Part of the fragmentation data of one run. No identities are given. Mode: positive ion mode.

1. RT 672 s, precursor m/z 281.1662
above 20% of base peak | 151.0283; 150.0259; 149.0230; 281.1656
5-20% | 207.0918; 206.0898

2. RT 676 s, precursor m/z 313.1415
above 20% of base peak | 149.0234; 91.0549; 313.1462; 205.0845
5-20% | 296.1945; 121.0270; 239.0743; 281.2458; 93.0354; 245.2229
below 5% | 81.0687; 170.1279

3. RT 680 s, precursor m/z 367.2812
above 20% of base peak | 88.1125; 89.1162

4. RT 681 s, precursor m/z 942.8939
above 20% of base peak | 603.5350; 619.6028; 643.6008; 925.8600
5-20% | 671.6226; 627.5312; 575.5082; 669.6177; 629.5470; 591.5771; 645.6207; 591.5528; 925.8096; 628.5436; 655.5612
below 5% | 601.5165; 577.5162; 647.6470

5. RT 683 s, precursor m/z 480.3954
above 20% of base peak | 480.4016; 88.1115
5-20% | 89.1168; 167.9933; 462.2630
below 5% | 316.9169; 90.1178

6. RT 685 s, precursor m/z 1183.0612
above 20% of base peak | 1183.0653; 883.7687; 601.5227
5-20% | 603.5370
below 5% | 909.8068; 629.5502; 627.5434; 575.4983; 865.7559; 631.5635; 573.4848

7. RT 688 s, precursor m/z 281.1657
above 20% of base peak | 151.0278; 150.0262; 149.0228; 281.1658; 207.0907
5-20% | 206.0893

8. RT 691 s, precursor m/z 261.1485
above 20% of base peak | 98.9763; 151.0766; 141.0077
5-20% | 158.9984; 261.1500; 160.0207; 158.9868; 93.0697

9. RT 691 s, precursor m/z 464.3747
above 20% of base peak | 464.3695; 74.0976
5-20% | 149.0186; 88.1157

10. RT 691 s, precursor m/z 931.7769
above 20% of base peak | 632.5694; 604.5389; 931.7664; 631.5655; 603.5398
5-20% | 605.5430; 629.5494; 914.8120; 649.5120; 630.5427; 578.5237; 630.5692
below 5% | 577.5229; 658.6062

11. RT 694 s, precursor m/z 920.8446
above 20% of base peak | 920.8463; 621.5625; 649.5920
5-20% | 623.5733; 369.3568; 647.5769

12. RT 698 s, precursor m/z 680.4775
above 20% of base peak | 663.4565; 607.3927
5-20% | 680.4796; 495.2596; 551.3204; 551.3463

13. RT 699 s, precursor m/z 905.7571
above 20% of base peak | 606.5510; 605.5434; 604.5424
5-20% | 603.5276; 632.5731; 578.5213; 888.8015; 631.5553; 577.5201

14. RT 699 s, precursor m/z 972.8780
above 20% of base peak | 972.8775; 673.5920; 649.5922

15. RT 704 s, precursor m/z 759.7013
above 20% of base peak | 759.6946; 184.0729
5-20% | 367.3320; 369.3472; 185.0787
below 5% | 605.5298; 391.3459; 369.3639; 203.1972; 201.1618; 365.3358; 147.1241; 257.2286; 363.3382

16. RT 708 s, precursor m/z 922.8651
above 20% of base peak | 623.5766; 922.8611; 649.5925

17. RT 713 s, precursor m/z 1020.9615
above 20% of base peak | 1020.9528
5-20% | 720.6860; 721.6894; 719.6820
below 5% | 606.5451; 605.5405; 604.5367; 718.6815; 607.5486; 935.8004; 1003.9541

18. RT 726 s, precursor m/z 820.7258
above 20% of base peak | 521.4559; 549.4885; 575.5040; 547.4746; 603.5368; 577.5177
5-20% | 803.6922; 743.6269; 551.5040; 785.6533; 785.6902
below 5% | 473.3291

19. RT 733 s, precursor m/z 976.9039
above 20% of base peak | 976.9084; 649.5942; 677.6255
5-20% | 621.5624; 651.6084; 623.5786

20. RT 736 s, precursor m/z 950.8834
above 20% of base peak | 950.8839; 649.5934; 651.6080
5-20% | 623.5787; 627.5374
below 5% | 603.5376; 651.5338; 369.3490; 621.5660; 605.5472

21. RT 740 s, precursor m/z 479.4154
above 20% of base peak | 88.1126; 89.1160

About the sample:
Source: Homo sapiens
Strain: HuH-7_Lok
Material: cells
Time: 24 hours
Medium: delipidated serum DMEM
Method: positive mode QTOF
Dose: 200 uM
Treatment: BSA-oleic acid
Genotype: TM6SF2 E167K overexpression
Dataset: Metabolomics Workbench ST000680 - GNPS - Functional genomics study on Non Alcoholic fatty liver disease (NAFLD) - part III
